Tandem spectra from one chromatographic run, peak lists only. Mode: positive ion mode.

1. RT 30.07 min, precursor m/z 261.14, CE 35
244.1959:3 243.0985:100 147.0310:12 130.0174:3 128.9892:43

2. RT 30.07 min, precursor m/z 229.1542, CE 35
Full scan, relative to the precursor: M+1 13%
211.0622:2 183.1488:4 116.0055:100 85.9719:5 69.9868:3

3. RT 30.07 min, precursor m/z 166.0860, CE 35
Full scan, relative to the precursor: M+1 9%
148.9805:9 119.9373:100

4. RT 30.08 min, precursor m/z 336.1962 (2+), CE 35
540.3312:2 485.4024:4 372.2478:7 327.8365:100 318.1969:4 300.1545:4 272.2474:3

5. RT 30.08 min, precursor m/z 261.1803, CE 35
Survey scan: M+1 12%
245.1037:5 244.1664:100 199.0869:2 147.9756:10 147.0176:9 130.0068:29 129.0722:25

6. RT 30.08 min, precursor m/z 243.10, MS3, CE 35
225.0032:63 197.0310:90 131.9745:11 128.9887:100

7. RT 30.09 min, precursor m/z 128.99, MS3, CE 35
111.0135:2 100.9021:13 83.9990:100

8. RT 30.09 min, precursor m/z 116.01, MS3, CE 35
69.8774:100

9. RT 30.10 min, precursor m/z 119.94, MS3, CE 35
102.8327:90 92.9995:100

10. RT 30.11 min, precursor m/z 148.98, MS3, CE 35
131.3559:8 130.7321:100 107.2143:3

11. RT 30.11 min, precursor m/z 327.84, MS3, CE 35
319.3765:4 313.9142:19 310.0368:6 306.8100:4 305.2554:5 283.1218:27 280.7547:4 272.1657:4 257.3636:3 256.2104:4 255.1662:15 244.2044:44 243.1534:5 242.0819:3 233.6351:3 227.0548:5 226.1776:8 212.4342:4 209.3179:2 171.1570:7 170.0469:100 146.7262:3

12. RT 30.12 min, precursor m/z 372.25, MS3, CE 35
355.2570:68 354.3114:100

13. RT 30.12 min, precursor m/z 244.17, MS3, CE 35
225.9984:36 198.0758:63 197.1825:10 133.0987:4 132.0659:5 130.0653:100 128.9372:90 84.0138:8

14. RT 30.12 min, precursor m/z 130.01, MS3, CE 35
101.8683:4 84.9652:100 83.9373:22

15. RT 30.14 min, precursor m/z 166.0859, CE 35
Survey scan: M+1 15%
148.8937:8 119.9425:100

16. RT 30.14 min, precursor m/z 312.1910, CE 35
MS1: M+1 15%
196.9919:100 169.0427:6 116.0026:2

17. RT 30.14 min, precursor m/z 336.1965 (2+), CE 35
485.3275:4 372.2900:9 328.3719:13 327.7638:100 318.1839:3 300.0551:8 272.1592:3

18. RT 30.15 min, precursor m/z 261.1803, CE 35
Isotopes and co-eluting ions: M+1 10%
245.2013:11 244.2149:100 216.0271:2 148.1002:11 146.9899:12 130.9372:3 129.9979:42 128.9924:42 85.0521:3 83.9442:3

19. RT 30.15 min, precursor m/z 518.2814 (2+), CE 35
790.5308:15 789.4387:28 770.3983:14 661.5350:7 565.5023:19 564.4669:79 547.5163:16 510.4917:13 509.6716:68 501.3723:6 500.7468:16 473.5742:7 472.3882:71 468.9160:13 459.9269:100 451.2662:19 445.6340:15 436.3803:8 394.4600:11 355.2166:10 248.2138:7 229.2731:7

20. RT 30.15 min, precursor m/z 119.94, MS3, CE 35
102.6111:13 92.9782:100 92.0586:19

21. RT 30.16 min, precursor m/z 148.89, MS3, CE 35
130.9448:100 120.9085:5

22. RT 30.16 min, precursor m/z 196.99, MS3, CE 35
169.0685:100 69.9699:3

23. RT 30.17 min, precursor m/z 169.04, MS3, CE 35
140.8143:12 70.0425:100

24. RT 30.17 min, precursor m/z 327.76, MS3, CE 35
319.1304:5 313.7018:5 304.9673:6 300.2729:4 284.0909:7 283.1994:30 281.0558:6 256.2490:10 255.2095:23 249.5704:5 245.2689:3 244.2451:47 243.0702:3 227.3176:5 226.2175:9 204.1586:4 171.1626:3 169.9993:100 160.0896:4 158.1130:3 147.1215:4 129.0625:3

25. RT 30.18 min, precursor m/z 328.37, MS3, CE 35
319.6300:18 318.7599:13 305.3884:17 300.2968:9 284.1763:8 283.3347:34 280.9699:5 271.1412:5 257.4364:5 256.2137:10 255.2555:46 253.0033:7 247.7547:11 244.2328:42 241.7221:4 233.6260:4 227.2008:6 226.3968:9 171.0106:28 170.0259:100 159.0304:4 129.0324:6

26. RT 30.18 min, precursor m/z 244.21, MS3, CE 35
226.0413:24 216.1538:4 208.4803:2 198.1247:33 197.1847:6 130.0283:100 129.0268:94 83.9953:3

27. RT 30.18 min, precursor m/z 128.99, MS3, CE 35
112.0847:12 110.9453:7 83.9661:100

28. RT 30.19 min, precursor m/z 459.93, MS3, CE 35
451.9817:10 451.2204:51 446.1135:100 442.4322:22 441.8067:20 438.0531:6 437.2011:27 404.5000:21 386.7015:13 333.3966:19 310.7536:26 266.0721:12

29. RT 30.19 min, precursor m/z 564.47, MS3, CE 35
548.3442:9 547.4363:100 546.4327:46 519.2744:8 451.2103:5 437.4681:7 436.2911:20 377.6232:3 376.3781:8 344.5734:8 334.3731:5 299.2933:7

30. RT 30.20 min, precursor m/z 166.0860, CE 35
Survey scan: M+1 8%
148.9685:9 119.9426:100

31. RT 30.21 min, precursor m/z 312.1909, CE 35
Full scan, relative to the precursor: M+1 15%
196.9825:100 169.1037:6 116.0235:2

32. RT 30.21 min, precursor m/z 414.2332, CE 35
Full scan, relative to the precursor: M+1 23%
244.1107:100

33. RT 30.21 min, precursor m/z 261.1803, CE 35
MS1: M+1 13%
245.1661:8 244.1075:100 199.0560:5 148.1069:8 147.0186:10 131.0458:3 130.0432:52 128.9516:40 84.1000:2

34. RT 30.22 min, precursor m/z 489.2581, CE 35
472.1887:100 471.3119:57 455.1895:4 454.2370:8 453.1815:3 444.2639:11 443.2727:3 375.2952:4 359.2278:13 358.2075:13 357.3802:5 342.0880:29 341.3595:7 324.1563:26 296.1131:7 261.1388:4 247.0987:48 246.1678:19 244.1075:26 242.9645:15 229.0860:7 148.0602:5

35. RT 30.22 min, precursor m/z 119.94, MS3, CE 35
102.9668:97 92.9287:100

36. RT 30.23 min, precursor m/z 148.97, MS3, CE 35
130.9433:100 120.8222:5 107.0247:10

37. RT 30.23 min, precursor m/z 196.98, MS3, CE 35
169.1044:100

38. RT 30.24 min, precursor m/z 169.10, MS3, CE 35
140.1108:7 71.7875:11 69.9878:100

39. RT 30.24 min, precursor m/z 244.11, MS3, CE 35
227.0565:87 226.0745:10 199.0521:2 198.0631:3 147.0023:100 130.0263:12

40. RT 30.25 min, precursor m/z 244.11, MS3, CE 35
226.0393:8 216.2642:3 198.1605:18 130.0014:100 129.0817:89 84.0223:3

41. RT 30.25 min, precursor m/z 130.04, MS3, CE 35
111.8443:8 101.8389:9 85.0301:100 84.0785:24

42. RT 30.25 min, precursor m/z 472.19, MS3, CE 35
455.1635:25 454.2624:10 444.2486:65 436.3783:9 427.0717:2 408.1141:8 390.8498:6 386.1811:5 385.3656:25 359.2282:100 357.9647:5 341.2015:43 323.1138:5 254.0182:4 244.1314:29 243.1143:8 228.2144:7 157.2004:3

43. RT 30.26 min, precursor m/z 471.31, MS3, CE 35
454.3860:100 453.7852:39 443.3513:39 436.9752:10 402.5500:6 342.1854:11 340.8984:24 324.0742:10 256.2286:25 250.5468:13 247.1569:20 246.3670:16 244.5298:28 243.1907:32 229.3118:5 182.1666:11 148.0938:21

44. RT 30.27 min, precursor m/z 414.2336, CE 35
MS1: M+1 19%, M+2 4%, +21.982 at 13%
244.1038:100

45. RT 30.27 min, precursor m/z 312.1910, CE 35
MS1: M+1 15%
197.0739:100 169.0887:8 116.0535:3

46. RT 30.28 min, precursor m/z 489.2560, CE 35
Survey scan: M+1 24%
472.2975:100 471.2315:37 470.3370:4 453.1543:8 444.2121:9 375.6754:3 359.2514:4 358.2815:10 357.3970:9 342.3453:34 341.7362:20 324.2274:23 296.0240:6 261.1594:8 247.1562:61 246.0786:29 244.1418:28 243.1340:18 224.8628:3 215.2226:6 200.0360:5 148.0320:12

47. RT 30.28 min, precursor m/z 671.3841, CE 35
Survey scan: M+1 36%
655.5361:18 654.5012:16 653.6287:5 636.4316:4 518.1364:4 485.3338:5 429.3131:30 428.3104:100 411.3859:9 372.3362:17 356.2764:17 355.3251:50 354.3546:31 301.0827:15 300.1235:49 281.0292:8 273.1527:8 272.2551:31 245.2351:5 244.2568:12 226.2274:5 208.2659:7

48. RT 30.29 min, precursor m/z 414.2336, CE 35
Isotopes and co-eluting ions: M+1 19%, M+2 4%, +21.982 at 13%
398.0043:2 397.2281:4 245.1416:100 244.0898:88 227.1581:3

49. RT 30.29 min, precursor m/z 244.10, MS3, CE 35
227.0707:90 226.1187:12 198.0743:2 147.0722:100 130.0653:13

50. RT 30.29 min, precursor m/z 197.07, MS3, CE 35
169.0351:100 70.0035:3

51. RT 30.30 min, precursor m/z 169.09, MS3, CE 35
140.9855:6 69.9228:100 67.9619:4

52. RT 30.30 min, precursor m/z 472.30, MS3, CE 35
455.2616:31 454.4026:37 444.3144:73 427.3737:6 385.5137:2 359.1629:100 341.0033:41 340.2278:17 324.1052:8 250.9065:3 245.1303:2 244.1352:19 226.2176:16

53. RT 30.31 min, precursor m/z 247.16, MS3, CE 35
212.1068:10 148.0267:100 130.1004:3

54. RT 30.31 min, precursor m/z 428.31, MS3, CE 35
411.3037:100 410.3905:5 403.4962:18 400.5419:8 317.6385:7 300.1075:42 299.2157:8 282.7298:12 281.4592:17 280.2392:4 272.1236:53 252.2064:8

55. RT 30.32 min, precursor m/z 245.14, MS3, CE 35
228.1699:100 227.3292:21 199.1726:3 148.0387:58 146.9321:55 130.9684:12 130.0598:4

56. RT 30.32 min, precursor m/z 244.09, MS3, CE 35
227.1766:91 225.7835:8 147.0384:100 130.1821:3 115.1235:2

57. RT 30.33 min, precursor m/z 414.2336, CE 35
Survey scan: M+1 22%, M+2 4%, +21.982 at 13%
244.1404:100

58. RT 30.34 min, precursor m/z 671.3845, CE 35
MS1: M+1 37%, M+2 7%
654.5084:23 636.5685:8 465.2504:2 428.2328:100 411.4542:11 410.8319:6 383.1572:3 372.3030:22 355.2683:41 354.3509:32 336.2866:3 300.1300:34 281.1313:3 272.1522:33 255.1282:9 244.1742:5 238.2540:2 226.1292:4 208.2414:7

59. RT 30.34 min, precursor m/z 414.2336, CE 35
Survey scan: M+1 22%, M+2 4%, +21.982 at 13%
245.1318:100 244.1166:72

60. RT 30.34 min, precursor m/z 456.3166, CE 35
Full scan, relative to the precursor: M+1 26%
439.2660:2 341.2349:100 328.2589:3 324.1982:6 323.2981:27 229.1373:13 213.1844:6 197.1720:8

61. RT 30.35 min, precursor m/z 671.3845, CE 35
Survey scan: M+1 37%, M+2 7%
655.3954:32 654.5496:29 636.2318:8 623.8725:12 566.9860:13 429.2689:49 428.2427:100 411.2523:9 394.3153:10 373.3448:11 372.1219:13 355.2862:67 354.2822:32 301.0381:27 300.0715:54 283.1896:10 273.1608:21 272.1359:26 255.7480:7 245.1554:7 244.2731:42 226.1059:13

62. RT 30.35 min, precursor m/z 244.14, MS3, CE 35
227.0818:100 226.0872:10 199.3015:3 198.0186:3 147.0337:100 130.0229:16

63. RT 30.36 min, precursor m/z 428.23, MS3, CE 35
411.4096:30 300.2407:100 299.5977:9 280.1239:16 272.2893:42 186.9758:2 139.0419:2

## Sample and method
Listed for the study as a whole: food metagenome, blank sample
Instrument: LTQ-FT (Thermo Fisher Scientific)
Sample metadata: organism: food metagenome; food: Cheese (Parmesan)
Data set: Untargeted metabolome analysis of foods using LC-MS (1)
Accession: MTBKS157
